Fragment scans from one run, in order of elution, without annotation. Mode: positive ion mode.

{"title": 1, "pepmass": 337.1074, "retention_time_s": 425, "mzs": [337.1061, 335.2780, 322.3270, 316.7101, 278.2232, 271.1898, 254.2637, 177.0128, 170.1495, 167.1471, 152.1025, 142.1249, 109.1031, 107.0857, 97.1046, 97.0670, 95.0851, 83.0870], "intensities": [100, 2, 1, 1, 1, 1, 1, 2, 1, 1, 1, 2, 1, 1, 1, 2, 2, 2]}

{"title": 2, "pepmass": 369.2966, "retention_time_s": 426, "mzs": [369.2983, 367.3800, 367.2037, 350.3898, 245.1959, 242.9934, 237.1237, 231.0547, 192.1835, 149.1330, 142.0861, 132.0837, 107.9676, 103.1249, 97.0672, 95.0845, 85.0629, 81.0706], "intensities": [100, 5, 4, 5, 5, 3, 4, 3, 3, 4, 4, 3, 4, 3, 3, 4, 3, 5]}

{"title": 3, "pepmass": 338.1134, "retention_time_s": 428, "mzs": [336.3205, 321.3213, 296.1483, 226.2191, 221.2263, 176.9982, 168.1126, 149.1441, 138.0648, 137.1340, 124.1205, 123.1149, 121.1005, 114.0777, 109.1042, 101.0612, 98.1040, 97.1024], "intensities": [43, 73, 49, 47, 49, 47, 100, 51, 39, 43, 36, 67, 44, 66, 49, 43, 66, 89]}

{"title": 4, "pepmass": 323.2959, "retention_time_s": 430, "mzs": [323.2994, 321.2736, 305.2512, 303.1406, 298.1953, 287.2767, 277.2269, 275.2301, 265.0500, 264.1664, 263.0505, 221.1966, 219.0686, 203.1285, 187.0070, 151.0983, 143.0880, 97.0984], "intensities": [100, 40, 31, 33, 41, 67, 41, 32, 32, 68, 42, 40, 32, 35, 35, 44, 49, 31]}

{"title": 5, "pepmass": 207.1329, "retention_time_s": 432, "mzs": [166.9812, 166.1198, 166.0993, 165.1164, 149.0165, 148.0866, 136.9764, 124.0839, 110.1099, 95.0871, 85.0474, 83.0880, 83.0608], "intensities": [9, 9, 23, 100, 8, 44, 9, 10, 11, 8, 15, 8, 14]}

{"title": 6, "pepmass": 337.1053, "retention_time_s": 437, "mzs": [337.1049, 335.2190, 321.3171, 303.3058, 97.1024], "intensities": [100, 1, 2, 1, 1]}

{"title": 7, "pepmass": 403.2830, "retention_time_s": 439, "mzs": [403.2819, 401.3387, 401.2858, 401.2004, 299.2311, 282.7299, 281.2316, 271.2089, 253.1580, 171.1409, 163.9887, 163.1512, 159.1194, 155.0877, 145.0992, 133.1037, 109.0675, 97.0496], "intensities": [100, 21, 20, 2, 3, 2, 2, 2, 2, 4, 2, 2, 3, 2, 2, 2, 3, 2]}

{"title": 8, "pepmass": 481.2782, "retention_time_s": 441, "mzs": [481.2754, 479.3375, 463.3702, 461.3572, 461.3295, 443.3621, 426.2113, 425.2184, 406.8825, 400.2769, 325.0568, 263.9432, 181.1236, 177.0895, 175.0935, 135.1187, 89.0584, 79.0563], "intensities": [100, 4, 3, 5, 2, 3, 3, 2, 2, 2, 2, 2, 3, 2, 2, 2, 3, 2]}

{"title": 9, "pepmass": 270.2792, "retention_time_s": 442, "mzs": [270.2782, 268.1756, 252.1731, 241.1195, 230.1547, 180.1822, 174.0163, 169.1005, 168.9980, 162.9840, 145.1003, 145.0164, 137.0983, 135.1026, 126.9687, 125.0942, 114.0944, 88.0765], "intensities": [100, 3, 4, 2, 3, 3, 2, 2, 2, 2, 2, 2, 3, 2, 3, 2, 3, 4]}

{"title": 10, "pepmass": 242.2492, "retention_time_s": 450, "mzs": [242.2494, 226.1803, 225.2260, 224.2356, 209.1570, 201.9821, 187.1127, 174.9942, 165.0780, 156.1419, 125.1293, 113.1298, 109.1005, 107.0863, 101.0587, 93.0697, 85.1042, 83.0876], "intensities": [100, 3, 5, 2, 2, 2, 2, 2, 2, 2, 3, 3, 3, 2, 3, 3, 5, 3]}

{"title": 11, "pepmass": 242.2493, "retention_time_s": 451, "mzs": [242.2486, 233.9005, 230.0474, 225.0896, 223.1540, 223.1198, 221.1201, 199.0651, 193.7762, 184.0211, 182.1593, 181.1614, 151.9850, 151.0812, 86.1025, 85.1039, 85.0866], "intensities": [100, 6, 5, 4, 4, 6, 4, 5, 5, 5, 4, 5, 3, 3, 4, 4, 4]}

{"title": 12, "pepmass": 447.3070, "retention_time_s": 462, "mzs": [447.3075, 445.3153, 445.2455, 427.3535, 411.3656, 405.2581, 395.3238, 357.2446, 301.2136, 239.1858, 218.1660, 205.1216, 177.0878, 165.0907, 159.0869, 151.0802, 149.0954, 127.0750], "intensities": [64, 100, 16, 19, 6, 5, 5, 5, 9, 5, 6, 7, 5, 9, 7, 9, 6, 5]}

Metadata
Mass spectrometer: maXis
Run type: blank
Data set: Danone fermentation study
Keywords: fecal, fermentation, fermented foods
